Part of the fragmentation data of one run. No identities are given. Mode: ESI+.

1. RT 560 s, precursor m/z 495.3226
495.3214 100
493.5476 3
492.5521 4
312.2958 4
311.2926 23

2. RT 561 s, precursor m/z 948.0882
948.0855 100
946.1037 2
945.6035 5
945.0961 3
228.2035 11
227.2009 70
133.0859 5

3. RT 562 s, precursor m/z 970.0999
970.0979 100
968.1179 2
967.6209 6
967.1130 4
904.0604 2
903.5591 3
882.0473 2
525.2907 2
255.2312 4
228.2041 10
227.2005 51
199.1686 3
177.1117 2
133.0865 4
89.0616 2

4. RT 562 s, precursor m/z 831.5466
831.5411 48
829.5280 100
312.2975 5
311.2944 11
283.9985 4
228.2019 4
227.2008 21
184.0731 16
133.0864 4

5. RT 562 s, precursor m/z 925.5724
925.5699 100
923.6212 11
923.0862 4
255.2316 2
228.2040 12
227.2008 69
199.1708 3
177.1120 2
133.0860 5

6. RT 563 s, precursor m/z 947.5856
947.5831 100
945.6051 3
945.1060 4
881.5503 2
860.0323 2
569.3139 2
481.2619 2
255.2319 2
228.2038 9
227.2006 55
199.1688 3
177.1128 2
133.0863 5
89.0613 2

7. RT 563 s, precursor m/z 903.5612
903.5584 100
901.5760 2
901.0754 3
228.2040 10
227.2005 74
177.1122 3
133.0858 6

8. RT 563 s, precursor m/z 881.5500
881.5439 100
879.6008 53
878.5900 7
877.5844 5
255.2318 2
228.2042 10
227.2006 76
177.1113 3
133.0860 6

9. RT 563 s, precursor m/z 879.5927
879.5995 33
877.5861 16
228.2032 15
227.2007 100
177.1115 3
133.0860 6
89.0611 3

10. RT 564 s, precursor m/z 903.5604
903.5570 100
901.5788 2
901.0738 3
255.2323 3
228.2037 10
227.2008 62
199.1692 3
133.0865 4

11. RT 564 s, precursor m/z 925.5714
925.5701 100
923.5935 3
923.0883 4
838.0237 2
525.2897 2
255.2313 2
228.2031 8
227.2005 52
199.1694 3
177.1120 2
133.0859 4

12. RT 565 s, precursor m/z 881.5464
881.5436 100
879.5769 3
255.2311 2
228.2041 12
227.2004 69
199.1712 2
177.1127 2
133.0865 5

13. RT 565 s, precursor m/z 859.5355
859.5311 100
228.2037 14
227.2004 80
133.0854 5

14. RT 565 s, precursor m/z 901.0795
901.0754 4
525.2906 3
255.2320 5
228.2045 16
227.2003 100
199.1681 4
183.1753 3
177.1119 4
133.0847 5

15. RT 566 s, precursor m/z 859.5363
859.5304 100
228.2035 14
227.2005 79
183.1740 2
133.0859 5

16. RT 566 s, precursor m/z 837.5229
837.5170 100
835.5717 4
834.5606 5
833.5542 5
228.2035 14
227.2001 83
184.0730 3
183.1740 3
177.1117 3
133.0863 6

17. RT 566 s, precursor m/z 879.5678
879.5661 4
255.2312 5
228.2041 14
227.2006 100
199.1695 5
133.0859 6

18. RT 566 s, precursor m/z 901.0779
816.5093 5
816.0098 7
815.5032 7
481.2599 3
255.2327 5
228.2041 16
227.2003 100
199.1687 5
177.1129 4
133.0859 6
89.0611 3

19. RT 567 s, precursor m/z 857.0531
255.2321 4
228.2047 14
227.2006 100
199.1685 3
183.1739 4
133.0861 6

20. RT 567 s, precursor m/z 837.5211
837.5178 100
255.2330 2
228.2036 12
227.2004 74
199.1691 3
133.0858 4

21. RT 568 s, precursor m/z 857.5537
255.2318 4
228.2042 15
227.2005 100
199.1698 4
183.1735 3
133.0859 5

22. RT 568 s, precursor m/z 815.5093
815.5049 100
255.2311 3
228.2039 13
227.2003 79
184.0733 15
183.1734 3
133.0860 4

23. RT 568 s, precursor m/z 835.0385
255.2312 4
228.2038 16
227.2005 100
199.1690 4
133.0861 6

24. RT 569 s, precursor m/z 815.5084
815.5049 100
228.2039 11
227.2005 75
199.1699 2
184.0730 12
183.1738 2
133.0869 4

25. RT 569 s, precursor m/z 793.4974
793.4924 100
790.5340 2
605.5504 3
255.2318 3
228.2038 14
227.2008 79
199.1701 2
184.0740 20
183.1748 2
133.0861 5

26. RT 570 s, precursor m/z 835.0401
255.2311 4
228.2046 15
227.2007 100
199.1691 4
183.1738 3
133.0867 6

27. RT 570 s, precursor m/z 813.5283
255.2308 5
228.2038 16
227.2007 100
199.1703 4
184.0735 27
183.1738 3
133.0858 5

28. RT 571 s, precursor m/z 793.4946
793.4918 100
255.2311 2
228.2038 10
227.2005 64
199.1689 3
184.0733 11
183.1745 2
133.0863 4

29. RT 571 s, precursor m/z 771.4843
771.4790 100
255.2325 2
228.2045 11
227.2009 80
184.0737 19
183.1738 3
133.0856 4

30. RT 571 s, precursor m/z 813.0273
255.2314 4
228.2039 17
227.2004 100
199.1691 5
184.0733 36
183.1747 5
133.0869 5

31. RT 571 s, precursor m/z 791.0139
605.5498 3
255.2315 5
228.2046 17
227.2004 100
199.1704 4
184.0726 16
183.1750 4
133.0864 7

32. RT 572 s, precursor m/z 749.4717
749.4649 100
746.5720 5
746.5128 4
605.5458 6
604.5336 3
392.2894 4
362.2774 3
361.2740 18
255.2324 3
228.2046 16
227.2006 88
185.0762 3
184.0735 52
133.0865 5

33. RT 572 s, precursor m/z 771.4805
771.4783 100
255.2323 3
228.2037 9
227.2003 60
199.1697 2
184.0733 20
183.1741 2
133.0855 3

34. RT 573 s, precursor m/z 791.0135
605.5479 6
255.2321 6
228.2038 16
227.2007 100
199.1689 4
184.0738 18
183.1750 4
133.0852 6

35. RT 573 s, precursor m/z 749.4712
749.4656 100
746.5712 3
605.5418 4
604.5370 3
392.2943 3
361.2726 11
255.2314 3
228.2033 11
227.2003 72
199.1684 3
185.0763 3
184.0728 32
183.1732 2
133.0855 4

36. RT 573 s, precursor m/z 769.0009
255.2332 5
228.2041 16
227.2006 100
199.1700 4
185.0766 4
184.0735 65
183.1744 4
133.0863 5

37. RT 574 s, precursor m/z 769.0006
255.2316 6
228.2038 13
227.2006 100
199.1687 4
185.0765 6
184.0734 97
183.1749 6
133.0861 5

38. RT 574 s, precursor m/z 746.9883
605.5392 6
604.5386 33
603.5343 65
361.2744 5
337.2756 3
306.2791 4
255.2322 4
228.2039 16
227.2003 100
199.1697 4
185.0762 10
184.0735 96
183.1759 6
133.0847 4

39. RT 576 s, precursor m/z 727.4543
727.4526 100
725.6092 4
724.6054 11
723.6057 4
255.2314 3
228.2030 7
227.2003 45
184.0732 81
183.1734 3
133.0870 2

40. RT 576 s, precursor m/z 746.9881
743.5773 3
605.5403 6
604.5393 24
603.5342 54
228.2040 8
227.2004 53
199.1698 3
185.0764 11
184.0734 100
183.1746 3

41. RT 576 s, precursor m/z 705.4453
705.4387 100
666.6020 4
402.3549 4
401.3542 3
385.3284 9
384.3275 11
364.2611 3
340.2940 6
339.2894 22
313.2735 3
279.2691 3
255.2299 4
228.2041 13
227.2006 63
184.0752 2
183.1732 3
133.0867 6

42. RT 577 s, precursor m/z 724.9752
361.2731 3
255.2315 5
228.2042 15
227.2005 100
184.0720 8
183.1743 5
133.0850 5

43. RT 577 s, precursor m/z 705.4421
705.4401 100
666.5940 2
561.5187 2
401.3529 2
385.3297 4
384.3281 4
364.2634 2
340.2943 6
339.2899 21
313.2731 3
279.2679 2
266.2834 2
255.2312 2
228.2037 8
227.2005 49
199.1680 2
184.0735 4
183.1763 3
133.0860 3
109.1020 2

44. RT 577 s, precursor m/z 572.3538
572.3538 100
228.2009 1
227.2012 11
227.1615 1
200.1750 3
199.1709 12
85.1013 1

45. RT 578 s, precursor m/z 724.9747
722.7714 5
722.4406 5
722.1010 4
339.2899 3
283.2591 4
255.2323 7
228.2038 15
227.2006 100
199.1723 5
184.0747 12
183.1720 4
133.0882 4
95.0857 3

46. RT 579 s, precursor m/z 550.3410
550.3414 100
547.4773 1
529.4842 1
494.0020 1
228.2073 2
227.2011 9
200.1755 2
199.1687 8
171.1399 1

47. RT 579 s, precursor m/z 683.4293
683.4255 100
680.4116 2
664.6432 1
647.6354 2
646.6338 8
645.6304 18
383.3926 1
382.3860 9
381.3852 22
364.3560 4
283.2625 1
255.2318 2
228.2024 6
227.2002 43
199.1736 2
183.1725 3
133.0855 3

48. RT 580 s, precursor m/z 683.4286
683.4265 100
680.4228 1
663.6429 1
646.6364 4
645.6292 9
382.3894 5
381.3840 13
364.3552 3
283.2635 2
255.2332 5
228.2054 5
227.2014 38
199.1732 2
183.1725 2
133.0864 4
109.0995 2
85.1026 1

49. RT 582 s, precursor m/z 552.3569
552.3574 100
550.8394 4
550.6302 60
550.3344 9
228.2023 3
227.2007 13
199.1700 9

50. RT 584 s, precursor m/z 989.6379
989.6398 100
986.1254 2
985.6191 1
764.5583 1
256.2342 1
255.2340 4
228.2048 3
227.2008 7
200.1714 1
199.1681 5
172.1432 1
171.1391 2

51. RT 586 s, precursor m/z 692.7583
692.7565 100
690.9335 3
690.4214 8
690.3753 4
649.0587 3
525.2928 3
305.1493 3
255.2326 27
228.2063 7
227.2020 38
185.0764 4
184.0737 38
183.1757 4
133.0849 7

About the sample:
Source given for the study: food metagenome
Instrument: maXis
Extract: ethanol
Method: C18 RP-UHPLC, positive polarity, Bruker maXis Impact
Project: GFOP - Food - Plate5 meat
